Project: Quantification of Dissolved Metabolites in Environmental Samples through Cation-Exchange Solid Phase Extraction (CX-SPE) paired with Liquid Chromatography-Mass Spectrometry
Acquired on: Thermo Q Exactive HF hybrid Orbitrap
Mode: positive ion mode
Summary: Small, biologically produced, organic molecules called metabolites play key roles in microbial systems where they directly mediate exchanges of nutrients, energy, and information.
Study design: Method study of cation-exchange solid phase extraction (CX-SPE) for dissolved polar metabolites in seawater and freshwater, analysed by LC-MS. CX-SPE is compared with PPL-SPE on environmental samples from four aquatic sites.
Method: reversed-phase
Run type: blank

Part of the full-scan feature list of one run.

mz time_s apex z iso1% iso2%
294.207 327 1.6e5 - - -
176.107 327 1.1e5 - - -
257.579 327 9.7e4 - - -
188.071 327 1.2e5 - - -
181.068 328 1.8e5 - - -
383.128 328 1.1e5 - - -
342.116 328 9.5e4 - - -
232.097 328 8.3e4 - - -
188.128 328 8.9e4 - - -
194.064 329 1.7e5 - - -
249.112 329 1.7e5 - - -
244.133 329 1.3e5 - - -
225.094 329 8.2e4 - - -
200.107 329 3.6e5 1 12 -
188.107 329 1.8e5 - - -
186.091 329 9.5e4 - - -
197.065 330 9.4e4 - - -
179.070 330 1.8e5 - - -
136.022 330 1.4e5 - - -
185.557 330 1.3e5 - - -
207.102 330 1.1e5 - - -
328.100 331 3.5e5 1 20 -
329.081 331 8.9e4 - - -
188.563 331 3.7e5 - - -
105.034 331 1.5e5 - - -
180.138 331 1.0e5 - - -
228.160 331 8.8e4 - - -
197.063 332 5.5e5 1 10 -
246.149 332 2.2e5 - - -
228.105 332 1.6e5 - - -
193.086 332 1.0e5 - - -
181.086 332 8.6e4 - - -
175.075 332 5.5e5 1 14 -
161.060 332 2.9e5 - - -
147.080 332 1.5e5 - - -
289.199 332 1.4e5 - - -
276.196 332 1.3e5 - - -
206.081 332 8.6e4 - - -
228.138 333 1.1e5 - - -
169.068 333 1.4e5 - - -
216.096 333 1.4e5 - - -
216.066 333 1.2e5 - - -
188.563 334 3.9e5 - - -
204.066 335 2.7e5 - - -
177.055 335 2.6e5 - - -
353.124 335 2.4e5 - - -
232.154 335 1.2e5 - - -
219.065 335 8.2e4 - - -
264.067 335 1.9e5 - - -
266.064 335 1.2e5 - - -
447.347 335 8.7e4 - - -
252.160 335 1.3e5 - - -
159.081 336 1.0e5 - - -
348.217 336 9.8e4 - - -
177.091 336 4.6e5 1 12 -
207.065 336 1.5e5 - - -
188.563 336 4.3e5 - - -
220.097 336 1.9e5 - - -
190.099 336 9.4e4 - - -
248.165 337 1.3e5 - - -
213.089 337 2.0e5 - - -
308.128 337 2.9e5 1 20 -
176.554 337 2.1e5 - - -
221.117 337 1.5e5 - - -
508.110 337 1.1e5 - - -
195.084 338 1.7e5 - - -
260.165 338 9.5e4 - - -
228.196 339 2.7e5 1 15 -
181.122 339 1.6e5 - - -
209.108 339 1.3e5 1 23 -
211.079 340 3.6e5 1 12 -
216.094 340 1.3e5 - - -
234.113 340 9.0e4 - - -
202.123 340 4.4e5 1 14 -
286.148 340 1.0e5 - - -
188.563 340 3.6e5 - - -
220.133 340 1.1e5 - - -
105.034 341 8.6e4 - - -
293.067 341 1.3e5 - - -
163.075 342 4.0e5 1 13 -
341.081 342 2.9e5 - - -
254.175 342 1.1e5 - - -
190.123 342 3.5e5 1 11 -
373.038 342 1.2e5 - - -
468.091 342 3.6e5 1 22 -
427.064 342 3.0e5 1 22 -
324.217 342 1.4e5 - - -
386.037 342 1.2e5 - - -
124.112 342 1.1e5 - - -
267.142 344 2.1e5 - - -
253.050 344 1.7e5 - - -
197.063 344 1.6e5 - - -
203.070 345 1.2e5 - - -
195.084 345 2.2e5 - - -
223.133 346 1.2e5 - - -
346.202 346 9.4e4 - - -
208.097 346 9.3e4 - - -
158.154 347 8.9e4 - - -
193.122 347 1.2e5 - - -
326.175 347 9.9e4 - - -
